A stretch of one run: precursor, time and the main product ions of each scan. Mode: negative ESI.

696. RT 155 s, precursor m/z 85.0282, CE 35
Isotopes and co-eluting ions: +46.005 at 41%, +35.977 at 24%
85.0283:100 68.9551:48

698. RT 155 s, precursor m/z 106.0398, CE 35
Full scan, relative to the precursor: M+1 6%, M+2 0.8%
106.0399:100 65.0133:14 64.0181:13 59.9953:3 77.9745:1 77.0266:1

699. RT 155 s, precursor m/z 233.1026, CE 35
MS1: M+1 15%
83.0490:100 81.0333:17 145.0496:10 233.1028:8

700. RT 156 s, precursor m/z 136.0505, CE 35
136.0506:100 65.0133:50 118.0400:44 94.0400:41 109.0394:40 106.0398:39 108.0550:30 67.0289:29 66.9747:28 63.9612:28 107.0313:25 87.1146:24

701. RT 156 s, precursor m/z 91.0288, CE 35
74.9895:100 91.0289:100 50.0024:22 59.9660:16 75.9610:15 64.0180:5

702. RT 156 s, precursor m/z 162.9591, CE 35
56.9946:100 122.9664:45 140.9771:35 121.0508:24 162.9593:11 136.0506:7 119.0490:7 82.0398:6 120.0555:5 135.0439:4

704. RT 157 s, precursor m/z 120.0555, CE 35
120.0555:100 79.0289:3 65.9972:3 65.0134:3 103.9188:2 61.9871:2 72.8809:2

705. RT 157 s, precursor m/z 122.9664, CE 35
81.0446:100 56.9946:44 82.0285:39 60.9919:21 58.0285:18 64.0180:18 96.0444:14 118.8433:10

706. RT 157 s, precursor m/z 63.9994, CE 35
63.9994:100 50.7271:2 51.7074:2

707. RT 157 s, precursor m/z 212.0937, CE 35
64.9690:100 148.1122:63 63.9612:47 141.0005:39 146.0965:38 92.0493:29 136.0427:24 156.0116:21 134.0270:5 93.0332:4

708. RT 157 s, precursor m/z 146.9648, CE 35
61.9871:100 105.0448:5

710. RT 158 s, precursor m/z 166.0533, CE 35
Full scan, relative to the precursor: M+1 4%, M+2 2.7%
166.0535:100 79.9561:46 80.9639:4

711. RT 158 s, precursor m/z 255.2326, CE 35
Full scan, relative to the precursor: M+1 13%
255.2328:100 167.0316:1

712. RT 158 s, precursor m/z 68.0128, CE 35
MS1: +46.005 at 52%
68.0129:100 50.0024:36 65.9973:4

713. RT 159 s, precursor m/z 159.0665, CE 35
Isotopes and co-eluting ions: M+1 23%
78.9176:100 159.0664:46 118.9409:36 132.0555:28 65.0133:23 106.0399:20 93.0525:17 119.0476:11 113.0960:10 118.0401:10 136.9516:9 115.0754:9 97.0645:9 91.0290:9 79.9561:8 113.0596:6 71.0489:6 97.0281:5

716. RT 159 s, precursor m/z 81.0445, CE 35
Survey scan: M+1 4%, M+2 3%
81.0446:100 65.0133:18 64.0180:5

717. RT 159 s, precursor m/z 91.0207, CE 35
74.9895:100 91.0209:57 50.0024:38 75.9608:18 59.9661:16 64.0180:9

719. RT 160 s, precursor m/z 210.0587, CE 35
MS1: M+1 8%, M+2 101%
210.0589:100 141.0005:70 156.0115:51 63.9612:12 64.9690:12 92.0493:9 122.0317:8 183.0669:4 121.0284:3

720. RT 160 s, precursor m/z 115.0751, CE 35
115.0753:100 97.9301:89 71.0489:12 73.0393:11 71.0126:9 66.8986:5

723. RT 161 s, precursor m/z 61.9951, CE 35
61.9872:100 61.9952:41 60.9919:1

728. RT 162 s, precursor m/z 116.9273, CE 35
116.9273:100 99.9246:19

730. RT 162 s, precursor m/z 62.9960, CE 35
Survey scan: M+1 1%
62.9961:100

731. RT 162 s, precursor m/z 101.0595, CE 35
101.0596:100 56.9946:17 60.9918:8 58.0286:7 84.9499:4 73.0892:3 61.9872:3 68.9390:3 72.9312:3

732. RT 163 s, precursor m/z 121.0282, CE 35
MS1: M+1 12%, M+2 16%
121.0283:100 65.9973:33 93.0333:19 79.9560:8 53.9174:5

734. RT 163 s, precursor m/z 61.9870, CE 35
61.9872:100 61.9952:41 60.9919:1

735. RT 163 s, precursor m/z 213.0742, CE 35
213.0780:100 64.9690:21 149.1155:12 63.9612:9 147.0999:8 142.0041:5 93.0527:3 92.0493:3 141.0005:3 136.0426:3 157.0153:2 156.0114:2 65.9685:2 148.1122:1 137.0461:1 146.0964:1

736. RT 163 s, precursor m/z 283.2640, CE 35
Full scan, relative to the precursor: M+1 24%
283.2642:100

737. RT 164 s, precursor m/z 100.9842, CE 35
56.9945:100 58.0286:77 60.9918:31 84.9498:28 57.0335:24 56.9932:23 95.8673:21

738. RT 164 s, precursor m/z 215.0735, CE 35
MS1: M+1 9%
215.0737:100 66.9649:21 149.1156:12 65.9570:9 147.0999:8 143.9997:4 144.0079:4 93.0527:4 142.9965:4 92.0492:3 138.0387:2 159.0110:2 139.0419:2 158.0076:2

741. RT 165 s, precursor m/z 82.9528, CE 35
82.9529:100 66.9580:6 81.0333:1

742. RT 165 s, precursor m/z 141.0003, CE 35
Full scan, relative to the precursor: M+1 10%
141.0007:100 63.9613:95 74.9926:94 98.9545:35 75.9986:18 73.0552:13 53.0256:13 75.9624:12

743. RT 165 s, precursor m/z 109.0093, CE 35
67.0289:100 109.0094:28 82.0286:22 68.0130:8 58.0286:7 89.0031:7

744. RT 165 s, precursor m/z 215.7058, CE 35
144.0082:100 66.9648:39 148.1124:31 68.9691:24 68.9640:21 65.9571:18 105.0685:12 81.9619:11 195.8708:10

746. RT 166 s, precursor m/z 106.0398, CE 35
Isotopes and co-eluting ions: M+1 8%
106.0399:100 65.0133:16 64.0180:11 59.9953:2

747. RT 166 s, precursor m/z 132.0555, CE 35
132.0556:100 91.0289:87 67.0290:65 105.0445:31 81.0446:19 65.0132:16 77.0133:15 93.0000:12 64.0180:7 90.9970:6 72.8986:5 122.0065:5 50.0023:4

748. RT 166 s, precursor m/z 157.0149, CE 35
157.0152:100 93.0527:63 90.9701:43 130.0400:18 92.0493:16 116.9273:10 65.0132:6 115.0290:5 78.9721:5 79.9799:5 113.0597:3 79.9561:3 138.9097:3 89.0134:3

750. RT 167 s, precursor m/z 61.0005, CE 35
60.9918:100

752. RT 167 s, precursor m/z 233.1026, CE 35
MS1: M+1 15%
83.0490:100 81.0333:16 145.0496:9 233.1028:6

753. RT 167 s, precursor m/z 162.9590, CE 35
56.9946:100 121.0508:36 122.9665:36 140.9771:30 162.9595:10 136.0506:8 82.0399:7 119.0491:4 65.0132:4

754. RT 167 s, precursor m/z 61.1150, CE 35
60.9919:100

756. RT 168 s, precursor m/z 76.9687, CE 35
76.9688:100 59.9840:6 59.9660:4

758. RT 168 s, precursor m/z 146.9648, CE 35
61.9871:100

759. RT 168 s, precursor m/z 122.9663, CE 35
81.0446:100 56.9945:51 82.0285:33 58.0286:18 96.0444:12 59.9841:12 60.9919:11

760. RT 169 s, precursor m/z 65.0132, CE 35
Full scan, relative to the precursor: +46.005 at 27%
65.0133:100 64.0055:2 64.9691:1

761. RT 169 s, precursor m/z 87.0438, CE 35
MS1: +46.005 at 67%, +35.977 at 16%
87.0439:100 69.7829:5 76.1263:5 72.8744:4 66.9110:4 61.1804:4 72.8351:4 64.2009:4 66.5938:4 55.3381:3 52.5477:3

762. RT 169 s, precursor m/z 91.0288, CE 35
91.0289:100 74.9895:32 50.0024:18 75.9610:6 59.9661:5 64.0181:5 59.0126:2 65.0132:2

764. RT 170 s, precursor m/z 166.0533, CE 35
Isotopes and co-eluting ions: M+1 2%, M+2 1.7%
166.0534:100 79.9561:46 80.9639:4

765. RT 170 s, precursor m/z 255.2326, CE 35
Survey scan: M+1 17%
255.2328:100 167.0322:1

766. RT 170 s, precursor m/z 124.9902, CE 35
96.9588:100 124.9902:46

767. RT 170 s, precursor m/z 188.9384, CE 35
188.9386:100 56.9946:90 59.9841:18 83.0490:17 105.0146:14 85.0082:6 147.0666:6 169.0111:5 106.0399:5 162.9594:4 78.9175:4

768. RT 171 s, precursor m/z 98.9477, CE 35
98.9478:100 82.9528:2 50.0804:1

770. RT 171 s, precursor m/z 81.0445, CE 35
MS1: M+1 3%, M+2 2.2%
81.0446:100 65.0133:17 64.0180:6

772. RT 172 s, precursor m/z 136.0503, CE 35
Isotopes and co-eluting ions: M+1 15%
136.0507:100 118.0398:66 106.0398:37 72.9078:31 65.0134:29 63.9612:29 94.0398:29 72.8980:28 76.9269:25 71.9082:22

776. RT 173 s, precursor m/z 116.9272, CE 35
116.9274:100 99.9246:19

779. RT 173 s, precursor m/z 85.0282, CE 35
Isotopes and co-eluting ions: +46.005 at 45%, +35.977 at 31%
85.0282:100 68.9550:64 71.0431:8 83.0486:8

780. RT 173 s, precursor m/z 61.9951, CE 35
61.9872:100 61.9952:38 60.9919:1

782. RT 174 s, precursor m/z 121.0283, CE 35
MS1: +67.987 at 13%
121.0283:100 65.9974:30 93.0334:25 65.0131:7 94.9918:6 50.9013:5

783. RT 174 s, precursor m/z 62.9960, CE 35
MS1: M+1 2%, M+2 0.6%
62.9961:100 60.9919:1

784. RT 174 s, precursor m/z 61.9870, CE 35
61.9872:100 61.9952:38 60.9919:1

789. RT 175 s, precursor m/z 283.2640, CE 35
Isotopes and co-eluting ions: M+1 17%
283.2643:100 221.1301:1

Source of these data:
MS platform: Q Exactive
Method: HILIC negative mode DDA
Run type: blank
Data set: Homarine catabolism: Isotope-tracing metabolomics experiments for cruise RC104
